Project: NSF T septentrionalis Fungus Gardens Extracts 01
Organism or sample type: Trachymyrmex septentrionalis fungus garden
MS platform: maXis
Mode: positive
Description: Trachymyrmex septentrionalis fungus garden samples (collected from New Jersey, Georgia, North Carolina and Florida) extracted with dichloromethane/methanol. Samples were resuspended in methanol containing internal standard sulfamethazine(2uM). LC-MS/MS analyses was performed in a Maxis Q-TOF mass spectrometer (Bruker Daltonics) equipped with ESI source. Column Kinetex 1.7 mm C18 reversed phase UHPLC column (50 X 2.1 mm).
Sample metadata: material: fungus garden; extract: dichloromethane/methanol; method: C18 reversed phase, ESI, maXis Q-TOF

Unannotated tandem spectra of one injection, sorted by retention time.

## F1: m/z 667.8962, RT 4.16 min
177.1099; 85,
223.1510; 73,
245.9120; 56,
265.1687; 55,
309.1822; 66,
327.2015; 84,
331.1400; 83,
335.1023; 59,
351.0183; 53,
360.2012; 63,
371.2492; 90,
372.1665; 64,
387.2160; 55,
392.2107; 59,
421.2891; 72,
423.1584; 65,
445.2152; 66,
452.0926; 70,
460.1644; 100,
485.5698; 57,
526.1496; 76,
611.3210; 59,
612.3398; 65,
646.9785; 81

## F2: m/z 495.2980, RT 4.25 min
206.1147; 100,
210.1178; 70,
218.0948; 83,
247.0929; 75,
306.1565; 64,
347.1546; 73,
347.8483; 71,
385.0339; 66,
387.0826; 58,
392.9780; 57,
424.2197; 65,
425.3178; 62,
427.2157; 61

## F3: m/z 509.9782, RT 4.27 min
174.0702; 57,
232.0584; 51,
287.1463; 55,
299.0351; 59,
368.9783; 55,
384.9713; 55,
388.4565; 100,
437.1270; 81,
437.2507; 81,
438.1264; 71,
441.2318; 55,
441.7368; 57,
479.2307; 61

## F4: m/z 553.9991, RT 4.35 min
199.1446; 67,
216.0895; 66,
218.0977; 66,
308.1414; 61,
377.4507; 62,
391.1961; 68,
392.1899; 64,
425.2376; 71,
535.4403; 63,
552.3160; 100

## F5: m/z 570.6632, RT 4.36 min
188.0995; 65,
218.1030; 79,
221.1431; 58,
262.1303; 58,
287.0411; 64,
349.1711; 68,
395.2235; 57,
416.2001; 68,
435.2304; 80,
442.4786; 62,
462.9182; 61,
479.2462; 100,
535.3255; 88

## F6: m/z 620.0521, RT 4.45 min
199.0977; 67,
210.1168; 89,
223.2076; 52,
248.0546; 42,
275.1564; 53,
281.0976; 43,
293.2031; 59,
354.9431; 52,
357.2342; 37,
367.2315; 44,
369.0952; 38,
392.2040; 64,
399.2557; 69,
429.7839; 41,
437.2375; 53,
438.2452; 48,
441.1819; 46,
447.7308; 62,
481.2476; 55,
492.1976; 72,
506.7879; 48,
514.2200; 48,
523.2714; 56,
525.2753; 63,
569.3122; 41,
575.3693; 60,
577.0031; 43,
577.1677; 63,
591.2814; 64,
604.2721; 100,
616.6631; 99,
617.2594; 43

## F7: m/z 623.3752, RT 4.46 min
219.1270; 100,
221.1427; 59,
265.1641; 36,
277.0951; 39,
326.2139; 29,
341.0676; 33,
345.0031; 30,
346.1637; 30,
370.0572; 34,
372.8890; 29,
382.0204; 24,
385.0068; 31,
385.0642; 29,
405.1438; 40,
415.2548; 31,
432.2052; 40,
437.0540; 28,
456.8463; 26,
457.1626; 27,
463.4554; 35,
469.1895; 29,
483.1340; 31,
487.9473; 41,
495.0753; 26,
500.2924; 32,
500.9847; 31,
508.1985; 25,
527.2941; 28,
530.8661; 33,
548.0688; 36,
567.2887; 26,
568.8811; 24,
596.3188; 29,
607.0604; 25,
614.3535; 27,
621.3556; 53

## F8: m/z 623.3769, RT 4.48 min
185.0730; 73,
212.9128; 58,
221.0077; 59,
240.0682; 49,
259.0802; 67,
261.1355; 85,
301.0305; 46,
315.1587; 48,
327.1961; 46,
365.1085; 58,
377.1606; 59,
379.1328; 56,
400.9669; 47,
413.2613; 78,
419.8749; 41,
420.0196; 55,
434.2834; 59,
455.1196; 41,
456.8534; 47,
458.2494; 72,
463.9119; 97,
467.5412; 63,
480.1975; 50,
510.9482; 85,
512.5184; 54,
519.0049; 67,
532.8261; 47,
534.7154; 45,
540.0187; 54,
559.0192; 50,
579.2687; 72,
599.6735; 100,
609.4007; 55,
613.3140; 41,
620.3914; 63,
621.2272; 59

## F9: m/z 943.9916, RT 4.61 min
177.0524; 6,
213.1535; 12,
232.0731; 5,
283.1650; 5,
290.2515; 9,
290.9487; 5,
300.1211; 8,
330.1208; 7,
384.0054; 5,
437.1489; 8,
442.4907; 10,
480.4751; 13,
480.9810; 9,
489.5076; 8,
492.6722; 7,
544.8935; 5,
565.2899; 7,
581.8796; 6,
582.1456; 6,
588.4382; 6,
636.2434; 5,
662.0922; 7,
662.9041; 8,
670.3373; 7,
672.5091; 10,
698.0349; 6,
700.0776; 7,
727.0185; 6,
727.6609; 7,
737.6721; 13,
787.5656; 6,
845.1151; 7,
897.2126; 5,
921.9924; 6,
941.5436; 11,
943.9908; 100

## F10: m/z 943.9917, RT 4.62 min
212.1507; 6,
274.0152; 12,
311.0645; 10,
328.9801; 10,
368.9632; 7,
395.7890; 8,
423.0457; 6,
443.5408; 10,
453.4916; 7,
458.9850; 10,
487.9014; 10,
542.5720; 9,
560.2557; 8,
584.6408; 7,
595.1013; 10,
600.0488; 6,
626.9122; 7,
642.3180; 9,
652.1162; 10,
674.1903; 12,
691.8668; 6,
693.0809; 8,
746.9383; 7,
790.2679; 11,
798.7240; 11,
808.6301; 8,
818.2095; 6,
849.8091; 8,
851.0120; 8,
866.0760; 6,
905.9470; 7,
921.5240; 7,
922.1490; 8,
940.9606; 10,
941.9910; 7,
943.9845; 100

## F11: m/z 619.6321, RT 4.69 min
170.0221; 35,
190.1169; 33,
210.1169; 43,
214.0501; 43,
219.1279; 40,
236.0656; 38,
263.1400; 43,
283.1744; 35,
310.1608; 34,
328.2022; 34,
354.2320; 36,
384.2090; 50,
391.1923; 49,
393.2015; 41,
437.2312; 100,
469.6719; 39,
476.0104; 38,
476.2407; 46,
487.4441; 40,
517.2818; 70,
522.8715; 41,
524.9074; 38,
540.0103; 84,
551.2983; 43,
598.9299; 34,
601.8217; 38,
605.3403; 38,
617.7183; 47

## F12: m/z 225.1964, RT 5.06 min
214.8984; 17,
225.1939; 100

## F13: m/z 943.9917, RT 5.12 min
185.0813; 16,
225.0182; 14,
261.1417; 9,
271.1305; 11,
307.1555; 13,
353.1731; 9,
354.8072; 15,
364.1693; 17,
409.0317; 7,
425.1539; 7,
457.5301; 9,
469.9455; 10,
485.2935; 9,
492.9333; 7,
558.6778; 12,
577.3110; 12,
598.5919; 7,
606.7251; 7,
611.3911; 10,
614.1675; 9,
628.2487; 7,
640.2175; 10,
654.0092; 8,
680.6629; 8,
727.0685; 14,
729.9316; 8,
743.8120; 10,
772.7829; 11,
783.9905; 13,
792.9199; 8,
810.7963; 7,
822.8007; 11,
825.9505; 8,
851.1753; 10,
902.0166; 13,
943.9802; 100

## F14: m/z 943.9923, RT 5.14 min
226.1151; 8,
251.0727; 9,
317.0444; 11,
328.7672; 8,
377.3170; 9,
409.5015; 12,
444.8130; 7,
451.2481; 6,
487.2791; 11,
499.1215; 8,
553.2436; 7,
630.9378; 6,
645.1379; 7,
646.2367; 8,
646.9721; 8,
650.9595; 8,
651.5610; 8,
664.8110; 7,
696.4371; 8,
752.3602; 6,
753.2866; 6,
769.4514; 9,
770.2665; 10,
775.9902; 7,
787.0896; 8,
788.3320; 6,
790.7278; 7,
807.2520; 9,
828.0755; 7,
836.0209; 6,
867.2389; 7,
926.1232; 9,
926.3947; 7,
931.4517; 6,
935.9808; 7,
943.9899; 100

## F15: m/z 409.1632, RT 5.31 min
171.0712; 9,
237.0304; 8,
238.1421; 8,
244.9183; 5,
260.8382; 7,
285.0289; 9,
294.9377; 7,
302.0926; 7,
303.8954; 6,
304.8815; 5,
305.2404; 10,
310.9739; 11,
317.0239; 8,
320.2029; 10,
321.2198; 5,
328.2566; 7,
361.0841; 7,
363.1164; 4,
387.9766; 7,
407.0057; 7,
409.1656; 100

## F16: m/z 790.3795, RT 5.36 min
184.1202; 13,
221.1367; 15,
257.1005; 9,
267.1266; 9,
311.0323; 9,
318.9549; 6,
324.8626; 7,
387.1793; 19,
388.1981; 7,
404.2180; 7,
409.1617; 100,
410.1675; 17,
412.1638; 7,
431.1669; 6,
461.2823; 11,
480.1012; 9,
490.0528; 8,
520.9098; 9,
528.1893; 7,
534.8423; 7,
546.7560; 8,
567.0867; 6,
578.5748; 8,
592.9948; 9,
607.4403; 6,
616.3008; 7,
663.0162; 6,
694.0787; 6,
708.7361; 7,
726.9684; 11,
757.3304; 6,
760.3679; 8,
763.0162; 8,
769.6739; 6,
778.4522; 6,
788.5435; 6

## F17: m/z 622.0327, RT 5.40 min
239.1479; 10,
251.1261; 12,
260.8197; 17,
299.2659; 15,
335.0971; 15,
348.9705; 12,
357.9262; 11,
362.9935; 12,
369.0209; 12,
371.1573; 8,
381.2188; 8,
386.4693; 13,
389.0114; 8,
390.9573; 9,
393.9727; 9,
397.9686; 10,
398.0162; 8,
400.9928; 11,
401.1509; 10,
417.1210; 10,
427.7224; 12,
466.2264; 11,
490.1179; 14,
504.9780; 14,
523.0527; 10,
535.0693; 11,
539.9976; 21,
541.0258; 8,
545.2688; 12,
545.8331; 9,
552.3080; 9,
581.0398; 10,
600.9423; 11,
601.3396; 12,
608.2311; 10,
622.0292; 100

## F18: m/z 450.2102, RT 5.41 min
188.1423; 46,
189.1320; 12,
192.1344; 9,
203.1069; 10,
221.1240; 6,
246.9097; 9,
250.9106; 5,
254.2009; 6,
277.1566; 9,
278.9061; 9,
301.0105; 8,
312.7416; 9,
315.8437; 5,
316.0466; 11,
325.9565; 10,
330.1678; 36,
331.1664; 24,
331.9195; 10,
337.1092; 7,
339.9366; 11,
340.0851; 7,
353.1945; 9,
363.1688; 15,
390.1847; 100,
391.1827; 6,
392.1817; 8,
437.0594; 7,
450.2112; 67

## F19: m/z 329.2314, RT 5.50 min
186.1105; 14,
194.1491; 5,
233.0347; 8,
243.1447; 13,
252.1631; 10,
313.2046; 11,
329.2286; 100

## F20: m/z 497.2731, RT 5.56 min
190.0758; 8,
203.0254; 5,
235.1641; 8,
246.1659; 5,
250.9156; 7,
252.1924; 7,
253.0654; 8,
274.9550; 4,
291.2183; 6,
299.0916; 11,
305.1322; 6,
312.0987; 7,
319.2041; 8,
340.8980; 6,
349.0761; 4,
363.0337; 4,
369.2243; 7,
374.0162; 6,
375.1101; 3,
384.1229; 5,
387.2071; 9,
396.2293; 8,
400.1092; 6,
403.8460; 7,
404.9581; 10,
405.2231; 9,
415.2022; 5,
433.1056; 5,
433.2816; 6,
441.1844; 5,
445.0883; 6,
467.3429; 5,
477.0961; 7,
495.2725; 23,
497.2714; 100

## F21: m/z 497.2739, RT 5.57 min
223.1417; 6,
273.1662; 3,
306.8461; 6,
314.2200; 6,
340.9113; 5,
352.0335; 3,
364.8463; 4,
368.9749; 3,
371.2530; 4,
386.0763; 5,
405.2379; 3,
422.2499; 4,
433.9453; 2,
438.2391; 5,
441.2638; 4,
458.0659; 5,
495.2761; 23,
497.2736; 100

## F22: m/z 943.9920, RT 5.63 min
214.1586; 13,
235.1629; 6,
274.1613; 8,
333.1557; 10,
342.2075; 6,
356.2031; 10,
416.2527; 8,
460.4768; 11,
463.2361; 7,
480.9768; 9,
492.1335; 14,
522.1440; 5,
545.0366; 10,
551.8288; 6,
555.2534; 5,
563.5019; 9,
599.3332; 6,
616.3073; 9,
624.0538; 6,
638.7691; 7,
646.9439; 7,
655.0414; 7,
660.0188; 6,
669.2422; 8,
670.7375; 5,
675.3420; 9,
705.3168; 5,
711.5519; 12,
714.0617; 6,
741.0311; 10,
749.2761; 7,
788.3163; 8,
789.8610; 7,
805.1990; 7,
876.9017; 8,
943.9916; 100

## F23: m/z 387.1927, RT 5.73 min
175.0163; 100,
227.0468; 9,
231.0789; 19,
275.0672; 39,
331.1300; 56,
332.1337; 10

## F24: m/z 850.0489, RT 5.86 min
415.2081; 5,
437.1900; 24,
438.2010; 7,
808.0000; 100,
808.1505; 7,
809.0002; 15

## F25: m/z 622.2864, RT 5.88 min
170.0995; 14,
175.1141; 15,
185.1136; 10,
199.1515; 10,
206.9177; 9,
212.1414; 8,
240.1787; 28,
254.1857; 10,
288.1213; 8,
318.2030; 6,
322.1798; 22,
332.2172; 7,
333.2162; 9,
345.9944; 8,
385.1711; 10,
385.2593; 9,
394.9672; 7,
410.3280; 9,
431.0028; 7,
433.4731; 12,
442.2203; 38,
442.3127; 9,
459.2945; 9,
460.9389; 9,
475.3466; 9,
502.2399; 30,
507.9595; 12,
524.1962; 10,
549.0656; 9,
558.0276; 11,
562.2549; 72,
563.2615; 19,
563.3036; 8,
604.9724; 8,
613.0812; 8,
622.2814; 100

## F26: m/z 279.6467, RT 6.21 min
125.8357; 8,
181.0271; 14,
184.0737; 9,
189.0468; 16,
196.0762; 14,
203.1143; 14,
205.1974; 10,
213.1685; 14,
226.0904; 10,
237.0370; 12,
237.1832; 16,
240.0970; 100,
244.1092; 17,
249.0725; 15,
259.1718; 14,
260.1750; 15,
262.1559; 11

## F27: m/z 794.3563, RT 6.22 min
190.1227; 4,
209.1327; 4,
222.1312; 3,
271.0725; 5,
279.1735; 4,
292.2056; 4,
293.2102; 4,
319.1885; 4,
321.2545; 4,
326.1096; 4,
337.2788; 4,
417.2386; 4,
458.9062; 4,
460.7268; 3,
470.7857; 4,
473.1889; 5,
480.1576; 3,
483.2476; 7,
495.2548; 4,
497.2793; 3,
532.2048; 4,
539.3119; 6,
539.8139; 4,
542.3236; 8,
614.2805; 3,
640.9420; 4,
654.1586; 3,
674.3122; 13,
675.3156; 3,
699.2013; 4,
719.1640; 3,
734.3328; 39,
735.3330; 11,
737.3372; 3,
737.4319; 4,
794.3588; 100

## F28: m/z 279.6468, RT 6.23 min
181.0281; 27,
184.0728; 100,
192.9531; 21,
199.1457; 31,
204.8380; 31,
210.9711; 28,
212.1522; 39,
223.1528; 56,
228.9698; 38,
235.1014; 34,
236.9798; 33,
240.1025; 69,
241.1043; 16,
242.1043; 43,
246.9830; 28,
259.1747; 39,
260.1984; 31,
263.2394; 68,
276.0798; 39

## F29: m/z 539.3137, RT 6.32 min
240.0974; 5,
337.2708; 11,
473.1927; 6,
483.2490; 100,
484.2483; 8,
502.3292; 12,
503.3280; 5,
509.7836; 5

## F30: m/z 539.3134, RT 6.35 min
203.0513; 4,
245.1205; 4,
337.2747; 12,
474.2030; 5,
483.2474; 100,
499.2148; 7,
502.2551; 6,
502.3306; 11,
503.3519; 4

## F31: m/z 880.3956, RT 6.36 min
230.1224; 5,
234.0676; 5,
235.1075; 5,
257.1302; 8,
276.1942; 6,
314.1422; 5,
354.1296; 7,
365.0697; 6,
368.1496; 5,
416.2072; 5,
439.2761; 5,
520.3687; 6,
530.2869; 6,
531.2498; 6,
557.9746; 7,
592.2828; 5,
608.1310; 6,
640.0772; 6,
647.2787; 5,
649.4085; 7,
656.4028; 5,
671.3671; 8,
712.2202; 5,
723.0122; 5,
754.9870; 5,
760.3448; 6,
771.4166; 6,
771.9609; 5,
778.3830; 7,
779.3475; 5,
782.9176; 7,
820.3888; 27,
821.3751; 6,
842.1946; 5,
860.4907; 6,
880.3934; 100

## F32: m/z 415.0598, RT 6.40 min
174.0377; 11,
175.0424; 8,
176.0494; 9,
188.0324; 6,
188.0580; 11,
196.0788; 8,
202.0667; 29,
203.0718; 8,
205.0787; 8,
220.2068; 5,
223.0107; 6,
230.0612; 100,
230.0952; 11,
231.0709; 9,
236.9657; 6,
243.1364; 6,
248.0734; 10,
249.0752; 4,
251.7857; 6,
253.0082; 7,
256.9261; 8,
264.9071; 11,
271.1673; 5,
288.2103; 7,
319.9034; 9,
339.2305; 6,
348.2241; 5,
355.1734; 4,
357.8312; 9,
387.9939; 5,
394.1717; 7,
397.2248; 8,
399.2207; 6

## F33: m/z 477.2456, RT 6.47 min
195.0008; 5,
237.0806; 4,
241.1152; 4,
260.8959; 3,
294.9871; 5,
308.2867; 5,
310.0753; 4,
313.2717; 11,
314.2835; 7,
321.2278; 6,
328.8477; 6,
343.2556; 4,
354.2652; 4,
363.1770; 6,
366.1959; 3,
373.0351; 3,
379.0941; 5,
386.1685; 4,
392.9545; 4,
396.9762; 4,
397.1825; 13,
398.1845; 8,
407.2899; 3,
418.0401; 4,
433.2321; 20,
434.2369; 7,
435.2302; 3,
439.1232; 8,
460.9944; 4,
472.2341; 2,
473.1890; 4,
477.2461; 100

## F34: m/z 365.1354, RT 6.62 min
184.8280; 10,
202.1129; 29,
209.1199; 34,
253.0712; 26,
284.2950; 17,
308.2917; 11,
311.1339; 19,
322.1601; 23,
322.2045; 20,
323.1934; 21,
327.0791; 10,
327.1935; 15,
329.1444; 75,
331.2191; 13,
347.1511; 100,
348.1498; 17,
349.1645; 15,
363.2466; 27

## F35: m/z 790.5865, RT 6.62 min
175.1517; 51,
233.1705; 45,
252.0679; 48,
256.9582; 52,
268.2620; 57,
292.9687; 57,
312.2561; 42,
333.1471; 86,
355.2627; 39,
366.1397; 37,
369.2141; 41,
371.2123; 69,
391.3280; 39,
409.1604; 39,
415.0871; 41,
436.1488; 43,
445.0633; 37,
473.1638; 72,
484.1693; 64,
501.2357; 43,
515.9501; 43,
516.1758; 45,
519.2206; 47,
536.3116; 53,
539.3950; 37,
574.9799; 49,
597.6200; 51,
598.0244; 47,
603.4340; 38,
651.3167; 59,
657.2318; 59,
668.0416; 48,
671.5303; 39,
723.2477; 41,
729.3096; 100,
788.1375; 41

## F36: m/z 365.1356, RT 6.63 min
174.0429; 74,
192.8414; 37,
199.0069; 67,
236.9841; 76,
265.1480; 38,
279.0663; 44,
280.0825; 69,
284.2661; 41,
285.0623; 44,
285.2989; 50,
289.9792; 27,
295.1976; 44,
304.0999; 25,
307.1367; 37,
308.2943; 39,
311.1239; 48,
312.1371; 59,
313.3487; 21,
336.1800; 46,
339.2379; 73,
347.1456; 100,
349.0305; 58,
351.1600; 56

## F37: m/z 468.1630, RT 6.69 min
192.0637; 8,
235.0182; 10,
235.1671; 7,
244.9554; 7,
284.0591; 11,
292.0418; 8,
300.0141; 12,
306.0570; 8,
307.0641; 57,
308.0588; 16,
311.0933; 11,
321.2131; 8,
332.9922; 8,
335.1973; 7,
338.8775; 11,
339.0538; 100,
340.0587; 18,
341.0687; 9,
343.2249; 9,
355.0421; 9,
355.2177; 7,
356.0378; 23,
358.0350; 10,
368.2657; 9,
371.2093; 10,
372.2419; 8,
383.2413; 8,
397.1762; 10,
407.2002; 8,
413.8143; 8,
431.1302; 9,
433.1650; 9,
451.2823; 13,
465.2419; 17,
466.2524; 22,
468.1643; 10

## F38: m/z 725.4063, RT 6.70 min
184.0747; 2,
231.0575; 2,
232.1699; 2,
238.0837; 2,
241.1956; 2,
331.0344; 2,
339.2827; 2,
373.0633; 2,
386.2917; 2,
393.2002; 2,
393.6857; 4,
405.2339; 2,
433.0262; 2,
435.1514; 2,
451.2366; 2,
457.3040; 3,
460.1269; 2,
470.1472; 2,
477.0979; 2,
498.1112; 2,
507.2376; 2,
512.0793; 3,
517.1349; 2,
524.0942; 2,
535.7991; 2,
536.1990; 2,
547.1420; 2,
550.4501; 2,
562.1044; 2,
564.2513; 2,
593.5021; 3,
602.3800; 2,
678.9689; 2,
686.3988; 2,
723.3670; 3,
725.4089; 100

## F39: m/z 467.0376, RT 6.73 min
179.9890; 4,
198.9624; 15,
233.1121; 5,
242.9558; 4,
279.2052; 5,
282.0392; 4,
298.1230; 6,
300.0494; 100,
301.0534; 27,
301.1823; 4,
302.0510; 4,
306.0630; 5,
311.0972; 8,
355.0789; 4

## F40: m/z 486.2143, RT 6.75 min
167.9911; 11,
173.1330; 25,
185.1286; 12,
187.1509; 16,
193.1234; 12,
193.7987; 5,
199.1454; 14,
203.1811; 19,
213.1677; 18,
217.1541; 8,
225.0973; 10,
225.1622; 7,
231.1849; 15,
237.1489; 7,
243.1498; 12,
255.2115; 16,
260.9939; 15,
274.2185; 7,
301.2155; 100,
302.2203; 10,
313.1317; 6,
318.1200; 10,
320.2299; 9,
324.9955; 11,
346.8749; 6,
378.7756; 6,
383.0084; 11,
393.1958; 8,
403.1888; 5,
410.1332; 6,
427.1048; 7,
433.1071; 8,
447.2170; 5,
452.1615; 7,
471.2136; 8
